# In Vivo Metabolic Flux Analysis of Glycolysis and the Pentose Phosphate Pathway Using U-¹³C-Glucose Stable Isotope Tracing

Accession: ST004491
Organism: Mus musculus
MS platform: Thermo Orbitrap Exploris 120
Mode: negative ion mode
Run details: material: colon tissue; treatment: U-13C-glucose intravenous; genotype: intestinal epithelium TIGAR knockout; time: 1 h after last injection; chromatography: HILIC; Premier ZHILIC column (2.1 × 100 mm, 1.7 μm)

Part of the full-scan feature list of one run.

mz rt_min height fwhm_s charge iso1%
151.0612 2.58 4.0e5 2 - -
158.9391 2.58 3.6e5 3 - -
119.9470 2.58 2.1e5 5 - -
89.0244 2.59 1.6e6 1 - -
116.9286 2.59 1.0e6 3 - -
168.8363 2.59 5.0e5 7 - -
194.9059 2.59 4.0e5 2 - -
170.8333 2.60 7.9e5 2 - -
103.0401 2.60 5.4e5 1 - -
151.0612 2.60 4.4e5 2 - -
158.9391 2.60 3.2e5 2 - -
90.0277 2.60 2.1e6 1 - -
146.9660 2.60 8.2e5 5 - -
172.8302 2.60 3.8e5 7 - -
171.0149 2.61 9.5e5 1 - -
201.0379 2.61 4.6e5 1 - -
318.0287 2.61 4.9e5 2 - -
201.0576 2.61 3.9e5 4 - -
88.0404 2.62 1.5e6 3 1 6
223.0186 2.62 3.4e5 1 - -
247.0136 2.62 2.5e5 9 1 15
204.0355 2.62 4.7e5 2 - -
249.0787 2.62 3.1e5 2 - -
307.0348 2.62 2.5e5 4 - -
246.9782 2.62 2.4e5 2 - -
103.0401 2.63 1.2e6 4 - -
291.0573 2.63 1.1e6 3 1 33
294.0674 2.63 9.7e5 3 1 26
100.9336 2.63 3.3e5 3 - -
146.0823 2.63 2.4e5 3 - -
174.0020 2.63 2.3e5 8 - -
220.0220 2.63 2.1e5 4 - -
71.0139 2.63 1.3e6 3 - -
115.0207 2.63 8.6e5 3 1 16
192.0657 2.63 7.3e5 2 - -
293.0335 2.63 5.7e5 2 1 31
222.0120 2.63 3.1e5 2 - -
243.9681 2.63 2.7e5 5 - -
114.0244 2.63 2.2e5 3 - -
118.0309 2.63 2.1e5 3 - -
193.0621 2.64 2.1e6 3 - -
87.0088 2.64 1.3e6 2 - -
261.0466 2.64 7.5e5 6 - -
296.0435 2.64 4.9e5 1 - -
264.0568 2.64 4.2e5 5 - -
74.0239 2.64 3.7e5 3 - -
227.0325 2.64 3.5e5 3 - -
88.0121 2.64 2.5e5 2 - -
202.0788 2.64 2.0e6 3 1 16
203.0866 2.64 1.1e6 3 - -
204.0481 2.64 7.7e5 4 1 15
201.0710 2.64 4.5e5 4 - -
310.0448 2.64 2.7e5 3 - -
297.0774 2.64 2.7e5 3 - -
277.0242 2.64 2.5e5 5 - -
280.0343 2.64 2.5e5 2 - -
296.0740 2.64 2.3e5 2 - -
201.0380 2.65 1.3e6 4 1 25
270.9754 2.65 4.0e5 2 - -
217.0120 2.65 3.8e5 4 - -
174.0249 2.65 3.1e5 4 - -
262.0501 2.65 2.3e5 4 - -
85.0043 2.65 4.7e5 6 - -
258.1459 2.65 2.6e5 3 - -
175.0248 2.66 1.2e6 3 1 8
252.0184 2.66 2.1e5 5 - -
78.9189 2.66 3.1e5 3 - -
115.0037 2.66 3.0e5 4 - -
226.0124 2.66 2.2e5 5 - -
129.0194 2.67 1.5e6 2 - -
142.9986 2.67 8.0e5 2 - -
191.0197 2.67 6.4e5 3 1 7
80.9168 2.67 4.2e5 2 - -
174.0250 2.67 3.6e5 2 - -
134.0473 2.67 2.3e5 27 - -
112.0517 2.67 4.2e5 11 - -
293.1758 2.68 3.1e5 4 1 20
698.3717 2.68 2.3e5 3 1 38
142.9986 2.69 8.2e5 3 - -
256.0594 2.69 3.2e5 5 - -
174.0250 2.69 3.1e5 6 - -
247.0460 2.69 3.0e5 2 1 22
208.9859 2.69 2.3e5 4 - -
171.0150 2.70 1.1e6 11 1 15
223.0395 2.70 5.1e5 2 1 9
231.0361 2.70 3.8e5 5 1 15
171.9469 2.70 3.4e5 6 - -
222.0983 2.70 1.1e6 2 1 11
258.0750 2.70 8.0e5 2 1 13
170.8332 2.71 3.4e5 1 - -
157.0619 2.71 2.4e5 2 - -
85.0043 2.71 5.3e5 2 - -
134.8948 2.73 5.2e5 1 - -
130.0874 2.73 3.5e5 3 - -
241.0467 2.73 3.4e5 2 - -
194.9058 2.73 3.0e5 1 - -
112.0517 2.74 4.1e5 2 - -
174.8291 2.74 2.1e5 12 - -
120.0316 2.74 2.0e5 20 - -
429.1362 2.75 9.1e5 4 1 21
